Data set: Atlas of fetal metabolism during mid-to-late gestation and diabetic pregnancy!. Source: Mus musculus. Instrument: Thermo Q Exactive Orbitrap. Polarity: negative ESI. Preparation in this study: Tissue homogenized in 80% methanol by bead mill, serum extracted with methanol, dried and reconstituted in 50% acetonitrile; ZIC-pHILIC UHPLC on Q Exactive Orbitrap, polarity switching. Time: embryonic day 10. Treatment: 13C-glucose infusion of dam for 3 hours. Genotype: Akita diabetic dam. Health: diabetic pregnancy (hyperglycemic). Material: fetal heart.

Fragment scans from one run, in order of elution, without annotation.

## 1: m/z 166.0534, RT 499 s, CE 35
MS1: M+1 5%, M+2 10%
> 50 % at m/z 166.053.
20–50 % at m/z 79.956.
5–20 % at m/z 122.024	124.006.
≤ 5 % at m/z 80.964	149.002.

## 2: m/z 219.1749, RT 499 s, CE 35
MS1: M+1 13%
> 50 % at m/z 219.175.
≤ 5 % at m/z 80.973	131.034.

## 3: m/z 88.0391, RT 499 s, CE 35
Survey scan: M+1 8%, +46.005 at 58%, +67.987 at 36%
> 50 % at m/z 88.039.
≤ 5 % at m/z 59.013.

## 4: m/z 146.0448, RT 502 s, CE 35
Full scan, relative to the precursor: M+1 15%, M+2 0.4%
> 50 % at m/z 102.055	128.034.
20–50 % at m/z 146.045.

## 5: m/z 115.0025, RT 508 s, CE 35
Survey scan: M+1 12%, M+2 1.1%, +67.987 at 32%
> 50 % at m/z 71.013.
5–20 % at m/z 59.012	68.994	71.049	115.002.
≤ 5 % at m/z 66.001	72.016	72.077.

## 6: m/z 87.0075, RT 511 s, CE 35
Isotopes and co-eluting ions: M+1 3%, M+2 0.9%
> 50 % at m/z 87.008.
5–20 % at m/z 72.992.
≤ 5 % at m/z 59.013	66.085.

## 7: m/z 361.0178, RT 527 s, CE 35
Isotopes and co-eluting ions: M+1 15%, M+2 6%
> 50 % at m/z 87.008	96.968.
20–50 % at m/z 129.018.
5–20 % at m/z 57.033	78.958	85.028	101.023	111.008	147.029	168.990.

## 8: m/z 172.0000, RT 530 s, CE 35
> 50 % at m/z 154.947.
5–20 % at m/z 71.013	90.970	99.008	111.008	154.959.
≤ 5 % at m/z 78.958	127.076	139.892	154.997.

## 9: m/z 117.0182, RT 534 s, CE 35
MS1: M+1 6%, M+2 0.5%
> 50 % at m/z 73.028.
20–50 % at m/z 117.018.
5–20 % at m/z 99.008.
≤ 5 % at m/z 60.992	72.968.

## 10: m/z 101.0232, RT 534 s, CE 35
> 50 % at m/z 56.995	60.992.
20–50 % at m/z 101.023.
5–20 % at m/z 99.041.
≤ 5 % at m/z 57.033	73.028.

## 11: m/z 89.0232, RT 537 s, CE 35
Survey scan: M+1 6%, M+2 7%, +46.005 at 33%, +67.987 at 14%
> 50 % at m/z 89.023.
5–20 % at m/z 71.013	73.010.
≤ 5 % at m/z 59.013	60.086	60.992.

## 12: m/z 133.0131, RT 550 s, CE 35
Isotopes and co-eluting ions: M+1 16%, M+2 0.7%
> 50 % at m/z 115.002.
20–50 % at m/z 71.013	133.013.
5–20 % at m/z 72.992	89.023.
≤ 5 % at m/z 96.968.

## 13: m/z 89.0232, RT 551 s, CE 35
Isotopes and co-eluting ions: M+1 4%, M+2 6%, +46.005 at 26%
> 50 % at m/z 74.989.
20–50 % at m/z 59.012	75.961.
5–20 % at m/z 60.442	64.464	66.162	68.147.

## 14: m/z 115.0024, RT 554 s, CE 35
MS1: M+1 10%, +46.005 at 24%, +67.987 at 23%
> 50 % at m/z 71.013.
5–20 % at m/z 68.994	115.003.
≤ 5 % at m/z 59.013	71.049.

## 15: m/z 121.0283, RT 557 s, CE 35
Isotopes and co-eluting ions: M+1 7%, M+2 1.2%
> 50 % at m/z 121.028.
5–20 % at m/z 93.033.
≤ 5 % at m/z 61.973	94.992	108.020.

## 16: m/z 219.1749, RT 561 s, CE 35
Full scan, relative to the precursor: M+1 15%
> 50 % at m/z 219.175.
≤ 5 % at m/z 219.082	219.131	219.256.

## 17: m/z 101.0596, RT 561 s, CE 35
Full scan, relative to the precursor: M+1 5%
> 50 % at m/z 59.013.
20–50 % at m/z 57.033.
5–20 % at m/z 59.049.

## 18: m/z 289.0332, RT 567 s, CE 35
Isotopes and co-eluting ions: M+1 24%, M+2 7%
> 50 % at m/z 96.968.
20–50 % at m/z 78.958.
5–20 % at m/z 87.008	190.951.
≤ 5 % at m/z 101.023	138.979	199.001.

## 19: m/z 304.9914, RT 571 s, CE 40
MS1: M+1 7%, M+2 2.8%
> 50 % at m/z 87.007.
20–50 % at m/z 57.033	129.018	135.029	137.033	147.029.
5–20 % at m/z 75.007	86.109	191.019	290.139.

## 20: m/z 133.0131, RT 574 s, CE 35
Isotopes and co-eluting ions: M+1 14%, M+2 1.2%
> 50 % at m/z 115.003.
20–50 % at m/z 71.013	133.013.
5–20 % at m/z 72.992	89.023.

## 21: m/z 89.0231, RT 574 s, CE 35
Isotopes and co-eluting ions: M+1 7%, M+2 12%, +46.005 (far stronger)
> 50 % at m/z 89.023.
≤ 5 % at m/z 55.993	60.992	73.010	87.007.

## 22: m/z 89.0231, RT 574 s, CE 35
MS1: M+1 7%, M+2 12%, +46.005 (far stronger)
> 50 % at m/z 74.989.
5–20 % at m/z 59.005	59.013	75.961.

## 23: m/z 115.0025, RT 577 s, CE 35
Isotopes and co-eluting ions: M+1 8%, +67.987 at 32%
> 50 % at m/z 71.013.
5–20 % at m/z 68.994	71.049	115.003.

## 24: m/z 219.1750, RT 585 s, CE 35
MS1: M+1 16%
> 50 % at m/z 219.175.
≤ 5 % at m/z 78.958.

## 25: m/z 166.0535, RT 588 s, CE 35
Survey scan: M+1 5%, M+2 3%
> 50 % at m/z 166.053.
20–50 % at m/z 79.956.
≤ 5 % at m/z 80.964	122.024	122.032.

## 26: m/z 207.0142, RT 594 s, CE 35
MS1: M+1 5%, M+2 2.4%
> 50 % at m/z 135.029.
20–50 % at m/z 75.007.
5–20 % at m/z 89.023.
≤ 5 % at m/z 72.992	117.018.

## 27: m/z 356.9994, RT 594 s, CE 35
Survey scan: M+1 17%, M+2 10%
> 50 % at m/z 96.968.
20–50 % at m/z 78.958.
5–20 % at m/z 138.979	199.001	259.022.
≤ 5 % at m/z 168.990.

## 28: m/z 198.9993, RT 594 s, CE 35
> 50 % at m/z 128.996.
20–50 % at m/z 58.993	68.994	78.958	83.013	111.008.
5–20 % at m/z 67.018	96.968	146.986.
≤ 5 % at m/z 96.959.

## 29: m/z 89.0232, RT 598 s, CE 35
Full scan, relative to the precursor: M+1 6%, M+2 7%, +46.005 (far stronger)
> 50 % at m/z 89.023.
5–20 % at m/z 60.992	73.010.
≤ 5 % at m/z 59.012	71.012.

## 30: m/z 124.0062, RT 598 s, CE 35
> 50 % at m/z 124.006.
20–50 % at m/z 79.956.
5–20 % at m/z 73.027.

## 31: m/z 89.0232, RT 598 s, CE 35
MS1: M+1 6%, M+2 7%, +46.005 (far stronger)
> 50 % at m/z 74.989.
20–50 % at m/z 59.013.
5–20 % at m/z 67.025	83.306.

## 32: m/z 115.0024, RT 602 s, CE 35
> 50 % at m/z 71.013.
5–20 % at m/z 68.995	71.049	115.003.
≤ 5 % at m/z 74.090	106.072.

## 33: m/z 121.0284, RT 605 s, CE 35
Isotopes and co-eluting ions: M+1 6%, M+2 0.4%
> 50 % at m/z 121.028.
5–20 % at m/z 93.033	94.992.
≤ 5 % at m/z 108.020.

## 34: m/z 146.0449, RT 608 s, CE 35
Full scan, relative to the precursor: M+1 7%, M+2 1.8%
> 50 % at m/z 102.055.
20–50 % at m/z 128.034	146.045.
5–20 % at m/z 78.958.

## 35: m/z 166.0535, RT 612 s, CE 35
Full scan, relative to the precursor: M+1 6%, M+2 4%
> 50 % at m/z 166.053.
20–50 % at m/z 79.956.
≤ 5 % at m/z 80.964	122.031.

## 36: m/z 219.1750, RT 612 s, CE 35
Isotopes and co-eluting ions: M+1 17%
> 50 % at m/z 219.175.
≤ 5 % at m/z 78.958	200.902.

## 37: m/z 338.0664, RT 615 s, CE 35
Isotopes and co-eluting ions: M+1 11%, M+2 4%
> 50 % at m/z 128.034	143.045.
20–50 % at m/z 74.023	86.024	145.061	181.061.
5–20 % at m/z 101.071	127.050	141.065	179.046.

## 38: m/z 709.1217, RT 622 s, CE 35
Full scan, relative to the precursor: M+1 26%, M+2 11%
> 50 % at m/z 128.034	143.045	272.089	306.076.
20–50 % at m/z 96.959	160.006	179.045	210.088	254.078.
5–20 % at m/z 288.066.

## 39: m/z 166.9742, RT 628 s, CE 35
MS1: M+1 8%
> 50 % at m/z 78.958.
5–20 % at m/z 68.994.

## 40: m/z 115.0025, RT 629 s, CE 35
> 50 % at m/z 71.013.
5–20 % at m/z 68.994	71.049	115.003.
≤ 5 % at m/z 59.012	61.924	75.880	79.955	110.095.

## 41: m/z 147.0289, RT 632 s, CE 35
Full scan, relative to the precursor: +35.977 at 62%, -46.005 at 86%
> 50 % at m/z 147.029.
20–50 % at m/z 79.947	87.008.

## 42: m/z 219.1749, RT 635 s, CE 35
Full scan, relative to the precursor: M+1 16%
> 50 % at m/z 219.175.
5–20 % at m/z 96.959	98.955.
≤ 5 % at m/z 98.963.

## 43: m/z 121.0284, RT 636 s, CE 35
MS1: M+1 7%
> 50 % at m/z 121.028.
5–20 % at m/z 94.992.
≤ 5 % at m/z 53.993	57.066	75.048	93.033	97.947	108.021.

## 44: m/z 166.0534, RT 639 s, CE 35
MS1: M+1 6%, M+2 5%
> 50 % at m/z 166.053.
20–50 % at m/z 79.956.
≤ 5 % at m/z 80.964	122.032.

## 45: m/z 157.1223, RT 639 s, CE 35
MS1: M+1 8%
> 50 % at m/z 157.123.
20–50 % at m/z 90.970.
5–20 % at m/z 113.060.
≤ 5 % at m/z 69.980	121.007.

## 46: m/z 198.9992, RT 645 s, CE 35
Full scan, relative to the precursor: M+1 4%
> 50 % at m/z 128.996.
20–50 % at m/z 58.993	68.994.
5–20 % at m/z 98.955	146.986.
≤ 5 % at m/z 78.958	96.959	111.019.

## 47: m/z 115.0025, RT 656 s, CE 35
> 50 % at m/z 71.013.
5–20 % at m/z 59.013	68.994	71.049	115.003.
≤ 5 % at m/z 84.113.

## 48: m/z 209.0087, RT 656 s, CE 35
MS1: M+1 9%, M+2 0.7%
> 50 % at m/z 121.028.
20–50 % at m/z 165.018.
5–20 % at m/z 147.008.
≤ 5 % at m/z 75.007	87.008	190.998.

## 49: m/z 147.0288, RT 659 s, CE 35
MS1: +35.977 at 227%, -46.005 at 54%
> 50 % at m/z 85.028	87.007	147.028.
20–50 % at m/z 59.012	75.022	129.017.
5–20 % at m/z 53.019.

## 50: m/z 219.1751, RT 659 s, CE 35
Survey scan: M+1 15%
> 50 % at m/z 219.175.
≤ 5 % at m/z 78.958.

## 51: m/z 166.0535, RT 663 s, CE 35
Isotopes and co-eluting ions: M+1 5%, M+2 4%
> 50 % at m/z 166.053.
20–50 % at m/z 79.956.
≤ 5 % at m/z 80.964	122.032.

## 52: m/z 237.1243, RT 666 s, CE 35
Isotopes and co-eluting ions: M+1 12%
> 50 % at m/z 237.124.
20–50 % at m/z 78.958	166.053.
5–20 % at m/z 131.081	193.134	200.900	218.911.
≤ 5 % at m/z 59.013	61.987	72.992.

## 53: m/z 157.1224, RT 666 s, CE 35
> 50 % at m/z 90.970	157.122.
5–20 % at m/z 69.033	74.992.
≤ 5 % at m/z 78.958	90.949	90.994	113.059	133.017.

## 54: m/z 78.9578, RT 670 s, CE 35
> 50 % at m/z 78.958.
≤ 5 % at m/z 56.049	69.903.

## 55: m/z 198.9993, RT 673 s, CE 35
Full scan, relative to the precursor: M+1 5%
> 50 % at m/z 128.996.
20–50 % at m/z 58.993	68.994.
5–20 % at m/z 78.958	146.986	176.941.
≤ 5 % at m/z 90.970	111.019	155.993.

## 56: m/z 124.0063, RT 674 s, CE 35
> 50 % at m/z 124.006.
20–50 % at m/z 79.956.
5–20 % at m/z 75.007	94.017.

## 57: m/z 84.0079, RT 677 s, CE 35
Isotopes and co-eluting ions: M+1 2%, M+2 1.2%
> 50 % at m/z 50.971	57.465	58.915	61.671	72.554	73.803.

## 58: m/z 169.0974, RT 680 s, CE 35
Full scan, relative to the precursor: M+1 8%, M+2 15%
> 50 % at m/z 169.098.
5–20 % at m/z 50.992	69.060	71.013	125.097	150.938.

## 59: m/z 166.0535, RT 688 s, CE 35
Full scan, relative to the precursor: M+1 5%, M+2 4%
> 50 % at m/z 166.053.
20–50 % at m/z 79.956.
≤ 5 % at m/z 80.964	122.032.

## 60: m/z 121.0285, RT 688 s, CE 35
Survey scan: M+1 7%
> 50 % at m/z 121.028.
5–20 % at m/z 93.033	94.992.
≤ 5 % at m/z 108.021.
